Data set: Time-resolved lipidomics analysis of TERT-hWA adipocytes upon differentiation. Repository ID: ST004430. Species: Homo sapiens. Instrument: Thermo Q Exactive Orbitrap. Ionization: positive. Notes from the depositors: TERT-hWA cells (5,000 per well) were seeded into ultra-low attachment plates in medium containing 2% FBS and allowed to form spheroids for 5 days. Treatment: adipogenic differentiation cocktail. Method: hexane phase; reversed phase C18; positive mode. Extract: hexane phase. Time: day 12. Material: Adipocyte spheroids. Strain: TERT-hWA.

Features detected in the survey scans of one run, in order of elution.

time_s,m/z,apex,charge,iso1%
1621,374.3269,5.1e4,-,-
1621,585.4766,4.4e4,-,-
1623,647.4601,3.7e5,-,-
1623,698.2560,2.2e5,-,-
1623,475.4155,2.2e5,1,37
1623,537.1671,1.9e5,-,-
1623,292.2849,1.3e5,-,-
1623,462.1472,7.9e4,-,-
1623,500.2439,7.8e4,-,-
1623,334.4792,6.8e4,-,-
1623,330.3007,6.5e4,-,-
1623,851.7895,5.5e4,-,-
1623,325.1994,5.4e4,-,-
1623,361.8565,4.4e4,-,-
1626,273.1850,2.6e5,-,-
1626,289.2740,1.8e5,-,-
1626,256.8509,1.5e5,-,-
1626,531.4783,1.1e5,-,-
1626,284.2668,8.5e4,-,-
1626,338.3420,6.9e4,-,-
1626,877.8057,4.8e4,-,-
1626,288.2173,4.6e4,-,-
1626,288.2537,4.6e4,-,-
1626,774.2751,4.5e4,-,-
1626,444.8784,4.4e4,-,-
1629,257.0999,6.6e4,-,-
1629,258.1705,5.1e4,-,-
1629,305.1724,5.0e4,-,-
1629,281.1365,4.8e4,-,-
1631,459.3030,2.0e5,-,-
1631,648.4633,1.8e5,-,-
1631,519.3607,6.5e4,-,-
1631,316.2122,5.9e4,-,-
1631,281.2110,5.4e4,-,-
1631,341.3056,5.2e4,-,-
1631,391.2584,4.7e4,-,-
1631,341.0942,4.3e4,-,-
1634,372.3198,1.7e5,-,-
1634,516.4270,9.5e4,-,-
1634,336.5681,8.7e4,-,-
1634,400.2336,8.1e4,-,-
1634,366.2530,7.8e4,-,-
1634,268.1757,7.5e4,-,-
1634,796.7400,6.6e4,-,-
1634,271.1902,4.4e4,-,-
1637,493.4091,1.6e5,-,-
1637,295.2270,1.1e5,-,-
1637,551.5153,5.6e4,-,-
1639,625.2379,1.4e5,-,-
1639,263.9356,7.8e4,-,-
1642,330.0089,2.0e5,-,-
1642,445.6368,1.8e5,3,73
1642,593.5991,1.7e5,-,-
1642,315.2534,1.4e5,-,-
1642,754.3384,8.0e4,-,-
1642,325.2926,6.1e4,-,-
1642,377.2690,5.7e4,-,-
1642,539.1647,5.1e4,-,-
1642,766.5824,4.7e4,-,-
1642,399.3476,4.6e4,-,-
1642,277.2163,4.3e4,-,-
1644,251.0471,3.4e5,-,-
1644,262.9130,2.2e5,-,-
1644,492.4420,2.1e5,-,-
1644,351.9124,2.0e5,-,-
1644,527.3656,1.7e5,-,-
1644,347.8905,1.1e5,-,-
1644,504.8502,6.3e4,-,-
1644,548.8769,6.1e4,-,-
1644,284.2224,5.3e4,-,-
1644,701.2558,5.1e4,-,-
1644,309.1678,4.9e4,-,-
1647,288.9556,3.5e5,-,-
1647,764.5753,2.8e5,-,-
1647,385.2743,2.7e5,2,33
1647,612.1834,2.1e5,1,46
1647,255.1595,2.1e5,-,-
1647,329.1577,8.3e4,-,-
1647,295.2122,7.3e4,-,-
1647,557.4462,6.7e4,-,-
1647,336.9026,5.0e4,-,-
1647,432.2815,4.5e4,-,-
1647,322.2957,4.3e4,-,-
1650,550.5114,3.6e5,-,-
1650,297.2427,3.0e5,-,-
1650,289.9319,1.7e5,-,-
1650,269.2479,1.7e5,-,-
1650,260.1860,1.5e5,-,-
1650,294.1551,1.5e5,-,-
1650,253.1801,1.4e5,-,-
1650,538.1647,1.1e5,-,-
1650,326.2690,8.9e4,-,-
1650,260.1941,8.8e4,-,-
1650,371.1629,7.6e4,-,-
1650,488.3956,6.4e4,-,-
1650,419.3524,5.8e4,-,-
1650,544.4583,5.0e4,-,-
1650,402.3582,4.6e4,-,-
1652,433.3320,1.5e5,-,-
1652,319.2248,1.5e5,-,-
1652,281.2477,1.3e5,-,-
1652,411.1727,1.3e5,-,-
1652,626.2375,9.3e4,-,-
1652,479.3937,9.2e4,-,-
1652,548.3761,9.1e4,-,-
1652,469.3936,9.1e4,-,-
1652,687.2024,9.0e4,-,-
1652,303.2898,7.9e4,-,-
1652,646.4604,7.5e4,-,-
1652,485.3599,6.3e4,-,-
1652,378.2129,6.1e4,-,-
1652,256.8211,5.9e4,-,-
1652,286.2017,5.7e4,-,-
1652,794.7240,5.3e4,-,-
1652,567.5745,5.3e4,-,-
1652,539.5428,5.3e4,-,-
1652,334.7298,5.0e4,-,-
1655,699.2569,1.4e5,-,-
1655,322.8687,8.7e4,-,-
1655,267.2321,6.9e4,-,-
1655,666.6881,6.8e4,-,-
1655,389.3465,6.5e4,-,-
1655,341.3055,5.8e4,-,-
1655,389.2545,5.6e4,-,-
1655,293.8689,5.5e4,-,-
1655,330.2641,4.8e4,-,-
1655,387.1363,4.5e4,-,-
1658,420.3198,1.9e5,-,-
1658,256.2637,1.4e5,-,-
1658,283.8401,7.6e4,-,-
1658,362.2272,6.2e4,-,-
1658,297.2792,5.9e4,-,-
1658,315.1499,5.8e4,-,-
1658,583.3782,5.1e4,-,-
1658,339.2893,4.9e4,-,-
1660,272.1860,1.6e5,-,-
1660,265.2166,1.5e5,-,-
1660,252.9976,1.2e5,-,-
1660,269.1745,9.9e4,-,-
1660,277.1418,8.0e4,-,-
1660,493.4452,7.5e4,-,-
1660,274.1647,7.1e4,-,-
1660,304.1759,5.7e4,-,-
1660,527.8670,5.4e4,-,-
1660,252.0508,5.1e4,-,-
1660,257.1847,4.4e4,-,-
1663,331.2028,2.9e5,-,-
1663,320.8716,1.4e5,-,-
1663,339.1419,5.5e4,-,-
1666,570.4584,2.5e5,-,-
1666,363.2528,1.4e5,-,-
1666,318.1913,9.9e4,-,-
1666,287.1475,4.5e4,-,-
1668,478.3900,2.6e5,-,-
1668,405.8494,7.5e4,-,-
1668,268.1992,6.5e4,-,-
1668,290.1602,5.6e4,-,-
1668,341.9303,5.1e4,-,-
1668,364.2337,4.7e4,-,-
1671,302.1966,1.6e5,-,-
1671,338.2692,1.3e5,-,-
1671,759.2235,1.1e5,-,-
1671,297.1314,5.8e4,-,-
1671,363.2312,5.8e4,-,-
1671,407.8465,5.1e4,-,-
1671,343.1735,4.9e4,-,-
1671,539.1642,4.6e4,-,-
1671,365.3461,4.4e4,-,-
1674,291.8718,7.4e4,-,-
1674,325.1629,6.5e4,-,-
1674,485.3597,5.7e4,-,-
1674,379.2528,5.5e4,-,-
1674,368.2649,5.4e4,-,-
1674,295.2633,5.2e4,-,-
1674,498.4008,4.9e4,-,-
1676,399.2299,2.7e5,-,-
1676,414.3135,1.7e5,-,-
1676,750.5595,1.1e5,-,-
1676,504.3486,9.1e4,-,-
1676,334.8374,7.0e4,-,-
1676,380.8275,6.4e4,-,-
1676,520.4375,6.3e4,-,-
1676,297.1690,6.0e4,-,-
1676,311.2947,5.3e4,-,-
1679,765.5787,1.6e5,-,-
1679,380.2800,1.3e5,-,-
1679,265.1802,1.1e5,-,-
1679,441.7886,9.3e4,-,-
1679,278.1318,6.5e4,-,-
1679,480.1587,6.3e4,-,-
1679,361.8562,5.3e4,-,-
1679,323.1469,5.1e4,-,-
1679,307.1897,4.8e4,-,-
1682,357.1471,1.0e5,-,-
1682,378.8307,5.5e4,-,-
1682,254.8240,5.2e4,-,-
1682,832.2415,4.2e4,-,-
1684,638.6571,7.6e4,-,-
1684,266.8500,6.1e4,-,-
1684,288.2536,5.2e4,-,-
1684,307.2255,4.2e4,-,-
1687,527.4356,1.2e5,-,-
1687,257.1750,5.6e4,-,-
1687,634.8777,5.1e4,-,-
1687,322.2229,4.2e4,-,-
1690,365.9194,1.4e5,-,-
1690,702.5370,5.0e4,-,-
1690,553.1990,4.9e4,-,-
1692,251.0005,1.7e5,-,-
1692,298.2461,6.4e4,-,-
1692,336.2021,6.4e4,-,-
1692,295.1157,5.6e4,-,-
1692,281.1365,5.0e4,-,-
1695,267.1958,3.1e5,-,-
1695,332.2066,9.2e4,-,-
1695,432.2813,4.8e4,-,-
1695,293.8688,4.6e4,-,-
1695,389.2547,4.2e4,-,-
1698,262.0507,1.9e5,-,-
1698,332.8403,7.0e4,-,-
1698,274.1886,6.0e4,-,-
1698,766.5818,5.0e4,-,-
1700,267.2687,4.7e4,-,-
1703,279.1798,1.2e5,-,-
1703,293.1733,9.8e4,-,-
1703,285.2427,8.5e4,-,-
1703,281.8430,7.3e4,-,-
1703,317.1944,4.1e4,-,-
1705,370.1291,1.4e5,-,-
1705,381.3412,6.4e4,-,-
1705,362.2271,5.7e4,-,-
1705,304.3002,5.1e4,-,-
1705,328.2485,4.2e4,-,-
1708,283.2634,3.9e5,-,-
1708,450.3585,1.0e5,-,-
1708,504.8499,5.2e4,-,-
1711,363.1721,1.5e5,-,-
1711,356.2795,1.3e5,-,-
1711,264.9101,9.0e4,-,-
1711,334.1864,6.3e4,-,-
1711,330.2641,5.9e4,-,-
1711,279.1943,4.5e4,-,-
1711,407.8464,4.4e4,-,-
1711,853.7264,4.2e4,-,-
1713,328.0119,2.2e5,-,-
1713,388.8595,8.5e4,-,-
1713,386.9191,8.3e4,-,-
1713,276.2174,6.3e4,-,-
1713,252.1810,5.4e4,-,-
1713,258.1704,5.3e4,-,-
1713,468.8724,5.3e4,-,-
1713,553.1985,4.6e4,-,-
1713,444.8780,4.1e4,-,-
1716,615.4881,6.9e4,-,-
1716,283.1157,6.5e4,-,-
1716,415.3169,5.4e4,-,-
1716,327.1786,5.2e4,-,-
1716,374.3269,5.1e4,-,-
1716,335.2562,5.1e4,-,-
1716,408.3325,4.7e4,-,-
1716,493.8946,4.3e4,-,-
1716,291.9625,4.1e4,-,-
1719,390.8562,6.8e4,-,-
1719,341.1945,4.7e4,-,-
1719,567.5743,4.7e4,-,-
1719,343.1732,3.9e4,-,-
1721,288.2254,1.1e5,-,-
1721,359.8593,8.9e4,-,-
1721,400.2977,8.5e4,-,-
1721,368.2922,6.4e4,-,-
1721,363.3111,5.9e4,-,-
1721,252.0507,5.1e4,-,-
1721,538.1453,4.7e4,-,-
1721,341.0942,4.3e4,-,-
1724,439.8724,4.5e4,-,-
1724,483.8657,4.4e4,-,-
1727,434.7808,7.0e4,-,-
1727,415.8780,6.0e4,-,-
1727,548.8765,4.8e4,-,-
1727,387.1362,3.8e4,-,-
1727,555.1777,3.8e4,-,-
1732,422.2903,6.3e4,-,-
1732,304.3002,4.6e4,-,-
1735,264.8529,5.5e4,-,-
1735,291.1944,4.9e4,-,-
1737,366.2644,9.8e4,-,-
1737,309.1676,5.4e4,-,-
1737,458.8440,4.5e4,-,-
1740,362.7595,6.8e4,-,-
1740,379.2529,4.5e4,-,-
1740,736.5442,4.5e4,-,-
1743,288.1808,6.6e4,-,-
1743,290.1602,4.9e4,-,-
1743,353.2297,4.5e4,-,-
1743,385.1543,4.0e4,-,-
1745,285.9649,8.7e4,-,-
1745,332.3315,5.4e4,-,-
1748,270.2795,9.9e4,-,-
1748,399.3474,4.5e4,-,-
1748,257.2114,4.2e4,-,-
1751,275.2586,2.0e5,-,-
1751,306.3006,1.8e5,-,-
1751,287.9618,7.9e4,-,-
1751,357.9194,7.2e4,-,-
1751,497.3981,7.1e4,-,-
1753,316.2121,5.3e4,-,-
1756,305.2530,1.4e5,-,-
1756,251.1271,1.0e5,-,-
1756,272.2225,5.2e4,-,-
1756,414.1837,5.1e4,-,-
1756,295.1156,4.8e4,-,-
1756,279.1944,4.0e4,-,-
1759,321.2407,7.9e4,-,-
1759,541.4512,6.0e4,-,-
1759,320.2435,5.2e4,-,-
1759,446.3050,5.1e4,-,-
1759,307.1894,4.9e4,-,-
1759,832.2419,4.6e4,-,-
1759,408.3326,4.5e4,-,-
1759,391.2583,4.3e4,-,-
1761,470.2464,8.1e4,-,-
1761,311.2204,6.2e4,-,-
1761,368.2649,4.7e4,-,-
1761,309.1313,4.6e4,-,-
1764,356.3891,5.2e4,-,-
1764,304.3002,5.2e4,-,-
1769,314.1963,1.4e5,-,-
1769,429.3196,5.6e4,-,-
1769,284.2223,5.3e4,-,-
1769,592.8217,4.7e4,-,-
1769,341.2674,4.5e4,-,-
1772,512.4166,2.6e5,-,-
1772,497.4251,7.9e4,-,-
1772,343.1733,4.4e4,-,-
1775,538.1451,5.1e4,-,-
1775,736.5438,5.1e4,-,-
1777,272.1496,1.2e5,-,-
1777,456.8474,7.8e4,-,-
1777,388.2548,7.0e4,-,-
1777,751.5629,6.4e4,-,-
1777,349.2370,5.6e4,-,-
1777,458.8441,5.1e4,-,-
1777,300.2168,5.1e4,-,-
1777,604.7897,4.9e4,-,-
1777,277.2156,4.4e4,-,-
1780,251.2006,1.6e5,-,-
1780,261.2428,1.0e5,-,-
1780,361.8563,5.2e4,-,-
1780,464.2930,5.1e4,-,-
1780,330.2641,5.0e4,-,-
1780,326.3420,5.0e4,-,-
1780,291.1941,4.8e4,-,-
1783,265.1421,7.5e4,-,-
1783,585.3764,5.9e4,-,-
1783,368.4255,5.0e4,-,-
1783,377.2688,4.6e4,-,-
1785,385.2925,4.9e4,-,-
1788,670.8380,4.7e4,-,-
1788,483.8657,4.7e4,-,-
1791,585.4499,6.3e4,-,-
1791,364.2336,5.0e4,-,-
1791,283.8400,4.5e4,-,-
1791,399.3472,4.4e4,-,-
1793,483.4093,1.4e5,-,-
1793,321.2058,5.8e4,-,-
1793,278.2694,5.7e4,-,-
1793,432.2815,5.3e4,-,-
1793,325.2925,5.1e4,-,-
1793,317.1943,4.8e4,-,-
1796,500.2440,5.1e4,-,-
1796,456.2306,4.4e4,-,-
1796,287.1475,4.2e4,-,-
1798,428.1994,1.3e5,-,-
1798,281.1364,5.8e4,-,-
1798,437.3466,5.5e4,-,-
1801,368.2647,5.9e4,-,-
1801,290.1602,5.1e4,-,-
1801,485.3599,4.7e4,-,-
1804,303.9852,5.2e4,-,-
1804,311.2946,4.6e4,-,-
1804,293.8688,4.3e4,-,-
1806,462.1473,7.6e4,-,-
1809,330.9003,1.9e5,-,-
1809,253.1051,3.7e4,-,-
1812,377.2689,4.6e4,-,-
1812,601.4722,4.0e4,-,-
1814,308.2073,5.7e4,-,-
1814,498.4007,5.4e4,-,-
1814,305.1724,5.4e4,-,-
1814,264.8529,4.5e4,-,-
1814,338.3419,4.5e4,-,-
1814,555.1774,4.2e4,-,-
1817,267.1723,3.1e5,-,-
1817,470.3336,4.3e4,-,-
1820,271.1156,1.3e5,-,-
1820,257.1750,5.5e4,-,-
1820,497.8314,5.1e4,-,-
1820,538.1453,4.7e4,-,-
1820,361.8564,4.4e4,-,-
1820,279.1944,4.2e4,-,-
